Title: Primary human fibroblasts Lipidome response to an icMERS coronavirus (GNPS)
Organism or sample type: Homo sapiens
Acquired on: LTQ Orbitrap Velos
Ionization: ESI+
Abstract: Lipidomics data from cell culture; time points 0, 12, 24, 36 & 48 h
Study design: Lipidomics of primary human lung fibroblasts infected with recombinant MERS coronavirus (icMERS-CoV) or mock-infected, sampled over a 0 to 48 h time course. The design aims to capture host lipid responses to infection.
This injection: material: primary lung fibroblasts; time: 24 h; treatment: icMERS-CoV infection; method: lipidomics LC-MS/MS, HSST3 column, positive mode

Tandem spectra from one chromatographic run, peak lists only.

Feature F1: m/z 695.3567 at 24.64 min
283.3480 ... 12
356.4074 ... 10
369.4121 ... 22
371.2776 ... 11
451.4455 ... 12
501.5126 ... 10
545.8729 ... 10
581.5306 ... 13
594.4755 ... 19
621.4875 ... 32
622.3704 ... 18
635.5052 ... 14
637.5518 ... 17
639.4842 ... 100
646.0257 ... 10
665.2944 ... 11
676.7653 ... 9
677.6129 ... 57
678.5291 ... 18
679.2799 ... 12
686.0289 ... 10
687.1447 ... 30

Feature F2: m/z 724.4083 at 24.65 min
518.5876 ... 11
599.6342 ... 11
611.6614 ... 9
625.7887 ... 24
626.7165 ... 13
637.5787 ... 29
638.5323 ... 12
643.6118 ... 16
650.5167 ... 9
661.5990 ... 24
665.7144 ... 17
666.6653 ... 12
675.6255 ... 28
681.4698 ... 9
688.8364 ... 20
689.6248 ... 26
690.6117 ... 11
692.6743 ... 17
705.7968 ... 27
706.6198 ... 100
707.5616 ... 61
712.8962 ... 16

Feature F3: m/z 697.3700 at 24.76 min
102.1276 ... 7
283.2623 ... 20
525.1754 ... 21
581.2401 ... 100
582.2376 ... 4
637.3022 ... 36
659.2836 ... 12

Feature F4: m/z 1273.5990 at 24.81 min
525.2559 ... 13
581.3536 ... 37
637.4399 ... 100

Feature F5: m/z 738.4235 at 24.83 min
283.3052 ... 17
309.3829 ... 15
420.0974 ... 11
523.5084 ... 11
552.0190 ... 11
637.3922 ... 100
638.3486 ... 12
640.4185 ... 19
659.4115 ... 29
664.4358 ... 17
678.5649 ... 20
681.0432 ... 33
682.3086 ... 17
689.6510 ... 21
693.5924 ... 25
694.6836 ... 11
703.2853 ... 11
706.7921 ... 13
708.6771 ... 15
720.3613 ... 100
721.5144 ... 70
722.3413 ... 16

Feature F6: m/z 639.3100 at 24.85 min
393.0852 ... 4
394.0882 ... 7
395.0904 ... 6
526.1824 ... 14
527.1842 ... 30
582.2441 ... 22
583.2471 ... 100
639.3096 ... 16

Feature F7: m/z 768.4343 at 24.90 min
184.0774 ... 15
601.8105 ... 15
627.7252 ... 100
637.3885 ... 32
639.8502 ... 20
650.4583 ... 13
659.4391 ... 18
660.5752 ... 25
670.6506 ... 19
680.5747 ... 22
690.6553 ... 13
705.8220 ... 17
708.6672 ... 22
709.5526 ... 17
724.6046 ... 18
733.6816 ... 56
750.0833 ... 14
750.8970 ... 51
751.6985 ... 64
752.5486 ... 14
759.4462 ... 14
760.2977 ... 27

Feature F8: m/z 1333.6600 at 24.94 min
405.6661 ... 29
627.6141 ... 52
719.7610 ... 24
744.0816 ... 100
853.0299 ... 65
856.5656 ... 44
909.3109 ... 31
1006.8110 ... 90
1086.8794 ... 69
1142.1453 ... 18
1147.2726 ... 52
1185.7845 ... 24
1314.9109 ... 76

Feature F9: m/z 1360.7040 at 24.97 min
366.2094 ... 8
721.0631 ... 11
722.1346 ... 33
763.3614 ... 29
771.8379 ... 13
1004.0643 ... 29
1024.9465 ... 52
1078.5607 ... 34
1085.7401 ... 27
1103.7542 ... 33
1105.7648 ... 9
1131.8949 ... 33
1177.4110 ... 83
1178.5001 ... 21
1228.8423 ... 28
1308.0897 ... 26
1316.9181 ... 21
1323.4967 ... 35
1325.1455 ... 49
1342.8478 ... 43
1344.2488 ... 100

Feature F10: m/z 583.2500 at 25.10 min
525.6257 ... 30
526.3144 ... 100
527.0765 ... 28

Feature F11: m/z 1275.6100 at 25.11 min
525.4733 ... 14
526.3561 ... 15
527.2872 ... 4
581.3034 ... 32
582.3161 ... 48
583.3237 ... 18
637.3802 ... 53
638.4093 ... 100
639.3970 ... 65

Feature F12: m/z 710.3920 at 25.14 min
283.2965 ... 25
637.4246 ... 14
692.9995 ... 18
693.6213 ... 100
694.2222 ... 5
701.2849 ... 4

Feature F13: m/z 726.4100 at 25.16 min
369.2951 ... 21
370.3683 ... 11
590.5443 ... 10
614.4643 ... 11
619.3810 ... 10
627.7032 ... 41
628.6534 ... 20
637.5283 ... 100
639.5282 ... 14
659.4910 ... 14
666.7178 ... 47
667.6646 ... 28
668.7875 ... 15
677.4869 ... 26
690.8033 ... 12
692.6941 ... 21
694.7144 ... 13
699.3903 ... 45
707.4761 ... 17
708.5901 ... 72
709.6741 ... 86
717.6017 ... 13

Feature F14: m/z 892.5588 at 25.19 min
256.2625 ... 15
393.0856 ... 8
525.1795 ... 24
581.2405 ... 100
637.3029 ... 28

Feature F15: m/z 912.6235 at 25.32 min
227.1528 ... 88
309.2688 ... 25
894.7664 ... 12
895.7186 ... 100

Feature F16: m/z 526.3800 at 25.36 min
104.1067 ... 12
141.0696 ... 5
184.0727 ... 25
185.0762 ... 10
186.0771 ... 6
227.0462 ... 5
239.0460 ... 25
240.0494 ... 20
414.0567 ... 10
469.1157 ... 19
470.1191 ... 100

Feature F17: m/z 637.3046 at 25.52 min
337.0227 ... 6
393.0854 ... 15
469.1161 ... 4
525.1787 ... 37
581.2404 ... 100
637.3029 ... 15

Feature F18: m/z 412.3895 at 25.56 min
141.1278 ... 6
213.8670 ... 6
227.2072 ... 5
238.2944 ... 30
239.1152 ... 5
282.3485 ... 5
284.3171 ... 5
338.3656 ... 5
352.4214 ... 6
353.4344 ... 8
354.4047 ... 18
355.3307 ... 7
356.3562 ... 8
369.2386 ... 7
370.2154 ... 5
376.3452 ... 9
377.3177 ... 9
383.4670 ... 9
393.4153 ... 28
394.4146 ... 100
395.3471 ... 56
396.3063 ... 6

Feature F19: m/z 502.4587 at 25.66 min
140.0912 ... 5
363.3609 ... 45
389.4126 ... 8
390.3972 ... 100
485.4923 ... 6

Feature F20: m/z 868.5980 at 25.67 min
171.1374 ... 99
199.1685 ... 11
227.1997 ... 100
309.2779 ... 11

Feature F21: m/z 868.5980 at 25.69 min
199.1709 ... 6
227.2076 ... 100
309.3028 ... 20
475.3626 ... 5
487.4304 ... 9
531.5151 ... 4
683.7855 ... 6
850.8337 ... 12
851.7318 ... 99

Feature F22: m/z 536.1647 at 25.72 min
149.0445 ... 64
167.0550 ... 19
221.0836 ... 11
223.0629 ... 9
225.0421 ... 8
239.0940 ... 7
281.0505 ... 58
299.0611 ... 100
326.9647 ... 7
341.0169 ... 7
344.9753 ... 33
359.0276 ... 15
415.0355 ... 19

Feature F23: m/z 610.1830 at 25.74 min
149.0445 ... 16
167.0551 ... 5
221.0837 ... 24
239.0942 ... 16
281.0506 ... 12
285.0091 ... 26
299.0612 ... 22
344.9755 ... 5
355.0690 ... 100
400.9837 ... 11
415.0356 ... 10
418.9944 ... 7

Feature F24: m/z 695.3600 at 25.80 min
184.1382 ... 7
283.3333 ... 12
310.2780 ... 16
311.2501 ... 12
590.6178 ... 5
594.5728 ... 6
597.6901 ... 10
608.6149 ... 11
619.6859 ... 5
621.5982 ... 6
634.7357 ... 5
635.5579 ... 19
637.5142 ... 24
639.4210 ... 10
651.2521 ... 7
659.6166 ... 8
662.8615 ... 6
674.7015 ... 6
676.5800 ... 20
677.5964 ... 100
678.6178 ... 69
686.9578 ... 11

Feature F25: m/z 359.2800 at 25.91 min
135.0202 ... 14
137.1329 ... 7
158.1998 ... 10
205.2235 ... 9
207.2093 ... 6
215.1798 ... 6
245.2147 ... 5
246.1750 ... 6
247.2305 ... 17
271.2336 ... 5
286.1453 ... 5
299.2242 ... 13
301.2789 ... 6
303.2730 ... 18
313.3782 ... 11
315.3006 ... 5
324.2396 ... 6
329.3214 ... 5
331.3515 ... 7
341.3264 ... 100
342.2728 ... 15
357.4189 ... 10

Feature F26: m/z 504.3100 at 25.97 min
140.0807 ... 5
363.3823 ... 17
364.3820 ... 45
365.3444 ... 7
377.2590 ... 4
390.4064 ... 44
391.3741 ... 100
392.3574 ... 16
443.3093 ... 96
461.3492 ... 79
486.3832 ... 19

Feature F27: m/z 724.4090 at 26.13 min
99.0439 ... 5
103.0387 ... 32
111.0438 ... 6
146.9810 ... 5
184.0728 ... 5
283.2622 ... 100
297.2778 ... 46
465.2319 ... 4

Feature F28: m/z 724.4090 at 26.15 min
283.3026 ... 43
297.3325 ... 11
309.3350 ... 5
543.5841 ... 5
599.6342 ... 5
625.6660 ... 6
626.6087 ... 8
637.3665 ... 5
648.2524 ... 8
663.5784 ... 6
664.6855 ... 6
665.5789 ... 16
687.4661 ... 6
688.6329 ... 5
689.6426 ... 5
705.7826 ... 7
706.7369 ... 36
707.6008 ... 100

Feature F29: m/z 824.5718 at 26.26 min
171.0851 ... 21
199.1520 ... 5
227.1662 ... 100
431.3036 ... 4
487.4858 ... 6
806.7361 ... 9
807.6504 ... 79

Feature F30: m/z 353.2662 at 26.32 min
97.0715 ... 6
109.0693 ... 18
111.0414 ... 8
123.0992 ... 25
125.1174 ... 7
137.1671 ... 12
151.0986 ... 44
165.1593 ... 18
179.2275 ... 9
191.1344 ... 18
193.2058 ... 21
207.1739 ... 7
211.2167 ... 5
219.1832 ... 7
233.2103 ... 11
275.3096 ... 12
281.3000 ... 6
293.2687 ... 11
309.2349 ... 16
317.3246 ... 46
335.3146 ... 100
336.3625 ... 15

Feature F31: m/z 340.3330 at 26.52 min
256.3043 ... 6
267.2944 ... 80
280.3091 ... 35
294.2915 ... 10
298.3106 ... 33
304.3563 ... 9
312.3600 ... 100
322.3162 ... 83
323.2798 ... 16

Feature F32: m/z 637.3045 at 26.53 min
337.0228 ... 6
393.0852 ... 15
469.1160 ... 4
525.1785 ... 37
581.2402 ... 100
637.3026 ... 14

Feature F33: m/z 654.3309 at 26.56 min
283.2859 ... 5
309.3424 ... 7
310.3239 ... 9
311.3249 ... 5
542.5382 ... 15
635.8050 ... 5
636.6823 ... 37
637.5336 ... 100

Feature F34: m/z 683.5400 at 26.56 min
115.0743 ... 6
181.0255 ... 6
283.1080 ... 6
313.1182 ... 13
353.1520 ... 14
353.2601 ... 4
369.1811 ... 77
371.2653 ... 6
427.1890 ... 14
543.1879 ... 17
571.2191 ... 27
573.4138 ... 7
582.2424 ... 14
599.2494 ... 29
627.2813 ... 100
638.3040 ... 18
647.4478 ... 5
655.3132 ... 12

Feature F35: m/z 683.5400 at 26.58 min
341.0363 ... 14
355.0967 ... 16
369.2970 ... 5
429.0901 ... 100
571.3989 ... 4
607.5533 ... 8
627.3682 ... 65
628.3660 ... 16
638.4279 ... 7
647.4969 ... 14
665.4630 ... 9
666.3770 ... 7

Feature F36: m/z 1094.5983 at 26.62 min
341.2181 ... 12
493.3538 ... 32
569.4162 ... 5
625.4261 ... 45
777.5677 ... 100
909.6302 ... 65
1076.6740 ... 6
1077.8051 ... 6

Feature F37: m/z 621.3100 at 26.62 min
433.1528 ... 3
565.2465 ... 19
566.2501 ... 3
621.3091 ... 100

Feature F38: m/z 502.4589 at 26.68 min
140.0790 ... 4
363.3564 ... 44
389.3578 ... 7
390.3661 ... 100
484.4497 ... 5
485.3714 ... 10

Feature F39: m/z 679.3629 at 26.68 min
184.0726 ... 100
185.0763 ... 11

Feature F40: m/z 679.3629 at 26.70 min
184.0457 ... 95
184.9807 ... 10
309.3116 ... 20
423.4070 ... 6
491.5504 ... 10
547.5828 ... 5
549.4075 ... 8
551.7150 ... 9
567.5751 ... 14
591.5474 ... 7
603.4840 ... 9
605.6221 ... 6
617.6703 ... 7
618.7529 ... 8
619.6116 ... 12
620.8279 ... 7
621.4832 ... 38
623.5416 ... 10
647.5609 ... 9
660.5621 ... 19
661.5526 ... 100
662.5775 ... 58

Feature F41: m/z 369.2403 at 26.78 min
181.1643 ... 6
209.2414 ... 4
225.2625 ... 5
239.2853 ... 4
243.2389 ... 6
247.1516 ... 7
267.2333 ... 11
281.2359 ... 11
285.3470 ... 7
295.2834 ... 40
301.3390 ... 5
307.3434 ... 5
309.1985 ... 20
311.3424 ... 8
313.2328 ... 52
315.3907 ... 4
323.2356 ... 9
325.3098 ... 6
327.2475 ... 34
350.4190 ... 18
351.3541 ... 100
352.3558 ... 16

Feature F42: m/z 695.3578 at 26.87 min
100.9978 ... 16
123.1159 ... 30
184.0723 ... 100
211.0966 ... 15
309.2775 ... 22
324.2194 ... 28
325.2199 ... 30
371.2152 ... 21
372.2167 ... 24
438.2216 ... 17
457.1963 ... 17
459.1122 ... 14
475.3538 ... 17
505.3481 ... 32
506.3530 ... 53
547.8348 ... 14
557.4431 ... 19
583.5720 ... 17
621.3939 ... 40
627.5583 ... 13
677.6274 ... 14
682.0481 ... 14

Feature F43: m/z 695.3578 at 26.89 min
324.2598 ... 17
371.2057 ... 12
372.2871 ... 13
395.2867 ... 13
439.4085 ... 13
506.5554 ... 19
507.4888 ... 12
571.5503 ... 15
580.6422 ... 19
608.5928 ... 26
619.6547 ... 15
621.4914 ... 100
635.5670 ... 36
636.4456 ... 19
637.6492 ... 43
639.2863 ... 14
659.6369 ... 34
662.6777 ... 17
676.7752 ... 29
677.6426 ... 100
678.5812 ... 15
686.7769 ... 13

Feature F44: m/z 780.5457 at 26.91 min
171.0903 ... 31
227.1799 ... 100
487.4160 ... 6
721.6593 ... 7
762.7751 ... 8
763.6296 ... 71

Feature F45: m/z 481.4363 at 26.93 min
335.3616 ... 8
393.3066 ... 10
407.4372 ... 9
417.4116 ... 5
421.4016 ... 18
423.3358 ... 10
425.2942 ... 12
435.4540 ... 5
437.4920 ... 6
445.4666 ... 10
446.4622 ... 6
449.4033 ... 12
462.4227 ... 14
463.4054 ... 100
464.3537 ... 29
472.9248 ... 5

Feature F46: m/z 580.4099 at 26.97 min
496.4153 ... 100
497.0641 ... 6
524.4661 ... 22
525.2851 ... 15

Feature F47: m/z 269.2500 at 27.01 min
185.1651 ... 7
233.2480 ... 34
251.2586 ... 100

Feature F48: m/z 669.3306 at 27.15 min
181.0255 ... 16
245.0929 ... 6
283.1085 ... 7
301.1552 ... 7
313.1190 ... 17
369.1818 ... 93
501.1427 ... 4
557.2048 ... 47
613.2674 ... 100
669.3294 ... 36

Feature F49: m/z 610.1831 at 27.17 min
149.0443 ... 50
167.0548 ... 13
221.0834 ... 50
225.0420 ... 7
239.0939 ... 33
266.9981 ... 12
281.0502 ... 28
283.2621 ... 20
285.0087 ... 94
299.0607 ... 47
309.2778 ... 7
310.2809 ... 10
344.9751 ... 14
355.0685 ... 100
400.9834 ... 24
415.0352 ... 8
418.9940 ... 17

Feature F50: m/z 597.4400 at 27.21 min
537.5817 ... 7
539.5311 ... 4
541.2787 ... 4
579.4233 ... 21
580.4760 ... 100

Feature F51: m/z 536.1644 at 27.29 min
149.0443 ... 61
167.0549 ... 20
221.0834 ... 11
223.0628 ... 9
225.0421 ... 7
239.0940 ... 7
281.0502 ... 61
299.0608 ... 100
326.9647 ... 7
341.0167 ... 8
344.9752 ... 32
359.0273 ... 14
415.0352 ... 19

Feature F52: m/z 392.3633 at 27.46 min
113.0507 ... 11
114.1464 ... 4
149.0182 ... 27
150.0780 ... 8
252.0705 ... 10
262.2788 ... 5
279.1626 ... 14
280.1507 ... 18
308.3234 ... 7
335.2862 ... 5
336.3642 ... 6
346.3788 ... 4
350.3973 ... 5
357.4044 ... 4
374.3156 ... 100
375.3930 ... 29

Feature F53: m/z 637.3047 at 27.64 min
337.0226 ... 6
393.0850 ... 15
469.1155 ... 4
525.1781 ... 37
581.2399 ... 100
637.3002 ... 14

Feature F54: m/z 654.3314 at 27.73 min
398.4083 ... 4
596.5281 ... 15
636.6320 ... 17
637.4463 ... 100

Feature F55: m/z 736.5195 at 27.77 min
171.0948 ... 33
227.1941 ... 100
431.3354 ... 5
487.3579 ... 4
654.5803 ... 12
676.6456 ... 8
718.6450 ... 16
719.6377 ... 93

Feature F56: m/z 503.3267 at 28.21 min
251.0398 ... 11
377.2159 ... 100
485.4603 ... 5

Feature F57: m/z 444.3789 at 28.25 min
193.1021 ... 4
276.2240 ... 5
285.2833 ... 6
313.2279 ... 5
315.9677 ... 5
324.2979 ... 7
325.3806 ... 14
341.2652 ... 5
360.0409 ... 5
367.3020 ... 5
370.4068 ... 5
381.3331 ... 8
384.2730 ... 15
388.1692 ... 9
398.4525 ... 6
408.4408 ... 8
409.3155 ... 16
412.4919 ... 7
426.3049 ... 100
427.3686 ... 75

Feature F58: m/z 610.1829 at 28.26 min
149.0443 ... 16
167.0549 ... 5
221.0834 ... 25
239.0939 ... 16
281.0504 ... 12
285.0087 ... 27
299.0608 ... 21
344.9751 ... 4
355.0685 ... 100
400.9835 ... 10
415.0350 ... 10
418.9939 ... 7

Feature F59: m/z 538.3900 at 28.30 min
104.1068 ... 55
149.0444 ... 8
184.0727 ... 100
281.0505 ... 6
283.0475 ... 6
299.0609 ... 11
300.0612 ... 5
301.0580 ... 13
417.0335 ... 12
478.8632 ... 5
520.3743 ... 14
538.3848 ... 51

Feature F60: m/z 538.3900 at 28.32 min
184.0303 ... 13
281.0104 ... 5
283.0276 ... 7
505.1479 ... 22
520.5200 ... 100
521.2629 ... 63

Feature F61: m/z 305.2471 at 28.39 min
83.1058 ... 5
135.0644 ... 24
139.0943 ... 11
149.0600 ... 12
151.0679 ... 13
163.1120 ... 6
165.1236 ... 22
175.1126 ... 100
175.8607 ... 4
177.1286 ... 15
191.1352 ... 6
203.1395 ... 15
287.2546 ... 60
305.2498 ... 54

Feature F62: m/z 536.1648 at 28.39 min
149.0444 ... 52
167.0549 ... 14
221.0834 ... 11
223.0628 ... 10
225.0421 ... 4
239.0938 ... 7
281.0503 ... 61
299.0609 ... 100
326.9647 ... 5
341.0168 ... 8
344.9751 ... 20
359.0273 ... 16
415.0352 ... 49

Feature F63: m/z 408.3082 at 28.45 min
220.1346 ... 20
221.1496 ... 86
222.1776 ... 21
248.1982 ... 9
249.1575 ... 36
250.1623 ... 100
266.1598 ... 75
267.1037 ... 6
294.1356 ... 7
362.3163 ... 82
363.2670 ... 5
389.4052 ... 12
390.3870 ... 25
391.3424 ... 8
406.3399 ... 39
